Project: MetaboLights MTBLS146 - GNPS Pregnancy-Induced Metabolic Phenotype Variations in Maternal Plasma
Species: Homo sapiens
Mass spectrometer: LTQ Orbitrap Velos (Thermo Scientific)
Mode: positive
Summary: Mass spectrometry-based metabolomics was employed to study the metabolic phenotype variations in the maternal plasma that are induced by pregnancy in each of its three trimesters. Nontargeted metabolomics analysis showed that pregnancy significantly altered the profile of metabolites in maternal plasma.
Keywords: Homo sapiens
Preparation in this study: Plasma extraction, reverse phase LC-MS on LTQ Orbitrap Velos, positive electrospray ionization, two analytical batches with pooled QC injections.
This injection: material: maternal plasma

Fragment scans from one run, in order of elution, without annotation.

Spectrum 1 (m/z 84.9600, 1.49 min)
57.1322=999, 59.1036=282, 67.0376=779, 71.1337=51

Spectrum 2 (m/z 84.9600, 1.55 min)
56.9999=999, 58.9804=108, 67.3592=49

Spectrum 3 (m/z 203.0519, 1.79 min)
80.9987=195, 82.9992=329, 143.0111=999, 157.1598=58, 159.1407=72, 164.9496=34, 173.0011=33, 185.1031=208

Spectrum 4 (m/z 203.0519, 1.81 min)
83.0533=107, 113.1380=158, 135.0291=25, 143.0307=999, 185.1938=86

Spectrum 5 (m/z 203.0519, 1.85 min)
83.1119=64, 113.0675=58, 129.0799=126, 143.0004=999, 174.9799=29, 184.9588=263, 186.0047=26

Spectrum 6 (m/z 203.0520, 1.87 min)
80.9147=119, 143.1107=999, 166.9695=62, 174.9991=31, 185.0806=714, 188.1053=74

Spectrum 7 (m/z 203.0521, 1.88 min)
113.0879=33, 116.0757=44, 121.0636=70, 143.0813=999, 145.9612=55, 170.9782=78, 175.2123=122, 185.1182=536

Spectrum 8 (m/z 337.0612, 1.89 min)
132.0964=72, 138.1133=77, 146.0879=44, 160.1024=33, 175.1116=228, 178.0543=40, 203.1077=999, 204.0455=706, 217.1135=659, 221.1217=132, 233.1342=211, 235.1418=31, 247.1563=908, 275.1723=70, 279.1308=627, 291.1515=155, 293.1528=132, 319.2225=33

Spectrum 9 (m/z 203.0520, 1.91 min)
111.0762=43, 114.1004=54, 116.1338=426, 121.1586=94, 143.1172=999, 145.9323=69, 158.0943=736, 159.0332=91, 160.0371=55, 172.0428=150, 175.8076=51, 185.0544=600

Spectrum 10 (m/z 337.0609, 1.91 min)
132.0459=72, 138.0565=64, 146.0688=40, 160.0981=35, 175.0635=226, 178.0062=40, 203.0580=999, 204.0061=726, 217.0840=638, 221.0618=115, 233.0795=180, 235.1180=37, 247.0927=905, 275.0882=62, 277.1050=34, 279.1121=626, 291.0855=134, 293.1028=101

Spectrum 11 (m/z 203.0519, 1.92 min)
113.1125=50, 143.0190=412, 158.1939=893, 170.9806=29, 172.2226=999, 180.1186=40, 185.0993=174

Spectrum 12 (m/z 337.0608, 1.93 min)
132.0446=83, 138.0892=78, 146.1172=40, 160.0799=33, 175.0695=249, 178.0294=40, 203.0781=990, 204.0034=710, 217.0805=642, 221.0893=121, 233.0765=230, 235.1445=33, 247.1058=999, 275.1024=58, 277.1395=27, 279.1148=677, 291.1033=164, 293.1359=106

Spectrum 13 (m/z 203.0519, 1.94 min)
113.1144=38, 116.1210=705, 126.0880=21, 133.0876=495, 141.0734=27, 143.1247=122, 158.1863=682, 159.1422=48, 172.0616=999, 175.2033=24, 185.1075=185

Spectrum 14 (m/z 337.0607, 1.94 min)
132.0519=77, 138.0793=67, 146.0836=42, 160.0484=31, 175.0848=244, 178.0679=38, 203.1131=999, 204.0360=719, 213.1340=30, 217.1014=627, 221.0775=124, 233.0955=213, 235.1604=35, 247.0810=906, 275.1286=70, 279.1252=611, 291.1227=157, 293.1570=112

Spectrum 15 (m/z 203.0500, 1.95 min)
88.0960=274, 115.0947=249, 116.0812=392, 133.0964=390, 143.1000=112, 158.1268=614, 159.1521=38, 172.1052=999, 175.0758=41, 185.1058=129

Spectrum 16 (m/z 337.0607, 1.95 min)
132.0682=79, 138.0933=61, 146.0548=43, 160.0739=32, 175.0852=232, 178.0431=45, 203.1237=999, 204.0523=702, 213.1064=29, 217.0790=614, 221.0986=99, 233.0694=178, 235.1196=34, 247.1145=900, 275.1100=59, 279.1544=617, 291.1219=134, 293.1645=119

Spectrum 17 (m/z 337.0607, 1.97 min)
132.0838=75, 138.1810=77, 146.0277=47, 160.0809=36, 175.0906=217, 178.0580=39, 203.1000=999, 204.0498=691, 213.0861=30, 217.0852=611, 221.0919=114, 233.0992=192, 235.1339=34, 247.1154=922, 275.1364=64, 279.1573=622, 291.1058=145, 293.1619=122

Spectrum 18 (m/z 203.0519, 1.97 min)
100.1062=30, 115.0959=244, 116.1088=406, 125.1293=38, 133.1176=358, 143.0949=141, 158.0889=539, 159.1459=23, 172.1292=999, 185.1894=98, 186.1774=28

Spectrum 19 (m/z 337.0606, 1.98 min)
132.0412=70, 138.1063=74, 146.0705=40, 160.0932=32, 175.0817=226, 178.0201=45, 203.0981=999, 204.0226=711, 213.1019=28, 217.0894=632, 221.0838=113, 233.0912=204, 235.1438=34, 247.1080=949, 275.1139=63, 279.1435=595, 291.0757=124, 293.1367=118

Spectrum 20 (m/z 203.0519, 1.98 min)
115.1145=240, 116.0904=475, 125.0008=31, 126.1507=50, 133.1422=394, 143.0889=96, 158.1856=382, 159.1985=31, 172.1269=999, 175.1791=28, 185.0620=177, 186.1840=36

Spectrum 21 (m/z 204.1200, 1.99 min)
60.0890=139, 85.0588=999, 144.1404=74, 145.0547=848

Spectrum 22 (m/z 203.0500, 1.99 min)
115.1531=190, 126.1414=113, 133.1074=373, 143.0592=205, 158.1509=518, 172.1090=999, 175.0457=23, 185.1664=173, 186.1754=41

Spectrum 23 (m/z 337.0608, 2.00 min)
132.1091=81, 138.0965=72, 146.1347=48, 160.0678=33, 175.0944=222, 178.0497=32, 203.0984=999, 204.0520=801, 217.1094=679, 221.0982=118, 233.0801=216, 235.1857=35, 247.1316=979, 248.1295=33, 275.1276=57, 279.1473=644, 291.1062=143, 293.1914=131

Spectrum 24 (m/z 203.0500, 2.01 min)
113.1339=37, 133.1494=330, 143.0392=262, 158.1124=574, 159.1380=45, 172.0754=999, 175.1011=44, 185.1270=257, 186.0541=45

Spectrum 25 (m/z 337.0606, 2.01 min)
132.0457=72, 138.0782=77, 146.0780=49, 160.0636=36, 175.0688=231, 178.0173=45, 203.1280=999, 204.0286=741, 217.1239=646, 221.0974=113, 233.1196=182, 235.1593=33, 247.1302=902, 275.1548=75, 277.1055=27, 279.1390=627, 291.1498=143, 293.2011=137

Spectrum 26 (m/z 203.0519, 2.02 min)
83.0686=33, 88.0893=257, 97.1299=35, 100.1062=226, 113.0720=72, 115.1202=166, 141.1170=23, 143.0847=372, 158.2045=494, 159.1065=42, 167.2151=35, 172.1327=999, 173.0243=34, 175.1840=34, 185.1035=388

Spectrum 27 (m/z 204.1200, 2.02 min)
85.0651=999, 144.1712=55, 145.0815=868

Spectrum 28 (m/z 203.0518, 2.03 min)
70.0247=140, 116.0896=454, 133.0996=392, 141.1637=37, 143.0968=503, 146.1751=72, 159.0023=36, 160.1135=30, 171.1851=34, 172.1461=999, 175.1625=39, 185.0897=282, 186.2012=43

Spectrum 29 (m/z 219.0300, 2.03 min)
81.0556=71, 82.9968=999, 88.0917=45, 91.0496=252, 99.0716=83, 146.0329=29, 149.0715=25, 150.9732=149, 156.0655=29, 159.1313=358, 173.0508=73, 174.1209=56, 175.2079=114, 176.1425=117, 177.0494=117, 191.0697=45, 201.1550=112

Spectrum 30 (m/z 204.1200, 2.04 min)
60.0549=156, 85.0321=999, 144.1167=62, 145.0498=914

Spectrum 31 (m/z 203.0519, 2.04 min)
70.9978=30, 82.9604=57, 102.0969=40, 116.1247=224, 129.1192=61, 130.0151=60, 133.1634=288, 134.0794=47, 143.1008=627, 158.1290=999, 170.2002=39, 172.1279=825, 173.0964=43, 175.0870=54, 185.1721=468, 186.1117=53

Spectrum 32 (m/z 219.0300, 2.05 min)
81.0145=31, 83.0509=999, 91.0061=239, 141.1485=23, 149.8370=36, 151.1358=118, 159.0727=491, 160.1824=39, 173.1780=167, 175.0822=59, 177.2078=163, 179.0954=33, 180.9261=84, 183.2091=45, 187.1335=54, 201.2437=155, 202.0132=78, 203.2372=162

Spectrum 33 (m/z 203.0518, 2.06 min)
72.0473=27, 113.1298=107, 115.0863=354, 116.1321=461, 133.1016=292, 143.1302=581, 157.0834=112, 158.1807=576, 159.8313=57, 172.1406=999, 174.9322=49, 185.2198=387

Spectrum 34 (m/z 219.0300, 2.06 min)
83.0636=999, 91.0233=229, 99.0160=54, 100.9162=41, 121.0219=44, 132.1377=79, 145.0448=63, 151.1345=166, 159.0193=532, 173.0923=46, 174.0658=45, 177.1304=109, 187.0343=100, 188.1126=35, 191.1704=223, 200.9524=157, 202.0984=157, 203.1201=119

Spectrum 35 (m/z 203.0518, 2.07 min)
80.9240=20, 83.0717=47, 113.0555=113, 115.1284=221, 116.0806=396, 117.9753=38, 133.1153=487, 139.0722=30, 143.1082=771, 172.2009=999, 175.1166=21, 185.0912=325, 187.0078=55

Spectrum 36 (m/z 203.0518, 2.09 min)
72.0990=24, 80.9892=34, 83.0419=132, 112.9976=44, 116.0480=782, 120.1367=33, 125.1294=208, 129.9203=34, 133.1223=489, 141.1093=25, 143.0634=947, 171.0060=29, 172.1024=999, 173.0998=73, 175.0806=117, 185.0723=639, 186.1107=133

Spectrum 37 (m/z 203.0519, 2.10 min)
113.1153=51, 126.0407=53, 131.0897=25, 132.0668=94, 133.1550=609, 143.1081=592, 150.0139=82, 172.0862=999, 173.1060=38, 175.0990=65, 185.0779=467, 188.1261=34

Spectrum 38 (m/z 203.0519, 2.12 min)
83.0376=79, 88.0543=326, 97.0671=33, 113.1513=146, 132.0971=48, 133.0950=360, 143.1299=945, 157.1238=67, 158.1737=799, 171.1252=40, 172.1276=999, 185.1212=481, 186.1077=36

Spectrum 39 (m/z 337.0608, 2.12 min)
132.0763=72, 138.1320=71, 146.0871=46, 160.0587=27, 175.1036=205, 178.0753=40, 203.1150=999, 204.0377=669, 213.1321=26, 217.1039=661, 221.1013=120, 233.1114=194, 235.1310=31, 247.1336=882, 275.1493=62, 279.1543=634, 291.1496=114, 293.1577=118

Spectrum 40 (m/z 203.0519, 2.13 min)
88.0729=127, 100.1149=182, 104.9469=49, 113.0052=29, 116.0712=396, 118.1314=48, 121.0965=31, 132.1038=74, 133.1238=514, 134.1093=32, 143.0573=684, 158.1162=999, 159.1822=88, 160.1292=31, 172.1469=745, 175.1355=105, 185.2336=710

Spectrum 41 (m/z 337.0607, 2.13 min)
132.0297=83, 138.0799=73, 146.0240=38, 160.1340=35, 175.0629=245, 178.0967=35, 203.0686=999, 204.0109=699, 217.0733=660, 221.0724=124, 233.0731=183, 235.0863=27, 247.0932=902, 275.1207=78, 278.1573=31, 279.1084=644, 291.1164=108, 293.1426=122

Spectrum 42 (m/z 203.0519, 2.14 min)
100.0709=448, 113.9405=55, 116.1104=640, 125.1451=138, 126.1275=114, 133.0628=482, 140.9994=38, 143.0150=717, 149.9390=53, 158.1575=465, 159.1125=135, 159.8498=42, 161.0883=47, 171.1285=74, 172.1743=999, 175.0910=77, 185.0633=959, 186.1291=183

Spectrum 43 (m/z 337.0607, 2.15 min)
132.0686=76, 138.0987=77, 146.0409=45, 160.1741=31, 175.0898=242, 178.0010=49, 203.1233=999, 204.0565=721, 213.1184=30, 217.0932=642, 221.1174=112, 233.1223=194, 235.1154=33, 247.1299=921, 275.1335=74, 279.1323=656, 291.1058=109, 293.1912=105

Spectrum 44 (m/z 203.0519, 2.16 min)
83.0556=34, 116.1140=259, 121.0976=55, 126.0614=154, 127.1186=21, 131.1247=67, 133.1379=414, 143.0335=671, 146.1815=62, 150.0376=29, 158.1717=389, 159.1638=21, 160.0544=49, 172.1620=999, 175.1469=194, 185.1868=624, 186.0541=30

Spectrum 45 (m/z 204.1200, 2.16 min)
60.0839=139, 85.0582=999, 144.1142=65, 145.0564=937

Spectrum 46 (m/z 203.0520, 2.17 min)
113.0817=22, 114.1084=29, 115.0768=123, 121.0365=45, 133.1582=455, 143.0388=739, 147.0924=124, 152.8269=41, 158.1789=331, 172.1923=999, 175.0916=110, 185.0043=410, 186.0353=97

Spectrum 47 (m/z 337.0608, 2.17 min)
132.0516=71, 138.1026=55, 146.0446=44, 160.1002=33, 175.0706=212, 178.0549=43, 203.1282=999, 204.0566=670, 217.0999=625, 221.1105=123, 233.0815=171, 235.2054=30, 247.1236=839, 275.1438=63, 278.1369=26, 279.1422=653, 291.1395=91, 293.1366=105

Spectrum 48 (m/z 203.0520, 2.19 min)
83.0880=45, 115.1147=219, 131.0525=95, 132.1329=64, 143.0547=394, 150.1414=31, 158.1333=999, 159.1554=104, 159.9847=54, 161.1338=76, 175.1204=88, 185.1510=897, 186.2232=147, 188.0711=24

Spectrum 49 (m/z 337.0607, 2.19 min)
132.0417=79, 138.0962=68, 146.0453=44, 160.0763=36, 175.0533=219, 178.0372=46, 203.0913=999, 204.0271=712, 213.0786=25, 217.0739=647, 221.0665=120, 233.0859=195, 235.0692=29, 247.0943=887, 275.1286=60, 279.1076=669, 291.1128=101, 293.1347=97

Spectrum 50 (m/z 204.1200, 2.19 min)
60.1187=134, 85.1237=999, 144.1534=71, 145.0853=890

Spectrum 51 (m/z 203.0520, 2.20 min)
100.1246=259, 111.1084=67, 113.0999=53, 115.1311=155, 116.1375=618, 121.0537=42, 129.0850=47, 133.1486=480, 143.0426=803, 144.0307=30, 146.0340=97, 147.1021=47, 158.1215=551, 159.9953=51, 172.1052=999, 175.1242=167, 185.0986=742, 185.9305=57

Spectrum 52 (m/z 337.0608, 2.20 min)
132.0028=69, 138.0800=77, 146.0453=42, 160.0653=42, 175.0596=234, 178.0138=48, 203.0712=999, 204.0028=703, 213.0545=25, 217.0648=642, 221.0405=115, 233.0861=210, 235.0563=30, 247.0950=911, 275.1011=69, 279.1122=619, 291.1108=106, 293.0953=124

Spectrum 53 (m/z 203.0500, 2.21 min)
70.0926=199, 92.0971=44, 116.1374=542, 125.1640=197, 131.0232=26, 132.0327=64, 143.0655=561, 149.0105=22, 158.1535=867, 159.1312=27, 159.9159=57, 167.1248=28, 172.1347=999, 175.0905=226, 185.1226=973, 186.0735=188

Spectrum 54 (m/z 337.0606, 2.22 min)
132.0360=87, 138.0767=73, 146.0200=44, 160.0460=31, 175.0635=230, 178.0092=32, 203.0799=999, 203.9976=711, 217.0735=617, 221.0561=123, 233.0715=188, 235.0999=30, 247.1082=862, 248.0387=24, 275.0698=60, 279.1116=615, 291.1128=100, 293.0997=118

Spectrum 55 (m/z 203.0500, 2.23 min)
100.0917=582, 114.1532=59, 116.1071=515, 125.1572=248, 126.1170=254, 130.0449=54, 131.9416=71, 142.9907=450, 146.0651=63, 157.1379=70, 158.1165=569, 159.0714=79, 159.9668=154, 167.1612=53, 172.0886=999, 175.1867=197, 185.1092=959, 186.1423=240

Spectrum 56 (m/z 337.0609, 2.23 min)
132.0334=89, 138.0890=70, 146.0412=47, 160.0583=40, 175.0710=210, 178.0295=47, 203.0841=999, 204.0195=711, 217.0600=665, 221.0669=114, 233.0865=196, 235.0982=29, 247.0912=893, 275.1453=66, 279.0844=621, 291.1041=106, 293.1368=113, 319.1251=26

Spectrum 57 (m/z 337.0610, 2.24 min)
132.0499=78, 138.0972=73, 146.0555=43, 175.0837=222, 177.9798=44, 203.1029=999, 204.0331=683, 213.1668=36, 217.0794=653, 221.1061=108, 233.1076=195, 235.1163=38, 247.0945=876, 275.1278=65, 279.0858=593, 291.1140=100, 293.1359=105, 319.2337=32

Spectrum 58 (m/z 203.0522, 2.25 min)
95.1165=52, 100.1193=539, 114.0632=58, 115.0873=198, 116.1525=416, 131.1376=63, 143.1229=749, 146.0920=64, 157.2056=138, 158.1064=359, 159.1167=79, 160.0571=319, 167.0048=31, 171.1310=75, 172.1764=999, 173.1701=124, 185.0780=910, 186.0963=68

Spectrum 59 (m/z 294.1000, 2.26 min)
132.0955=163, 133.1066=77, 160.1062=999, 161.0920=641, 247.1547=66, 248.1781=94

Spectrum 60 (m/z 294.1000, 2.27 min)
132.1348=196, 133.0912=66, 160.1161=999, 161.0998=561, 247.1732=75, 248.1575=84
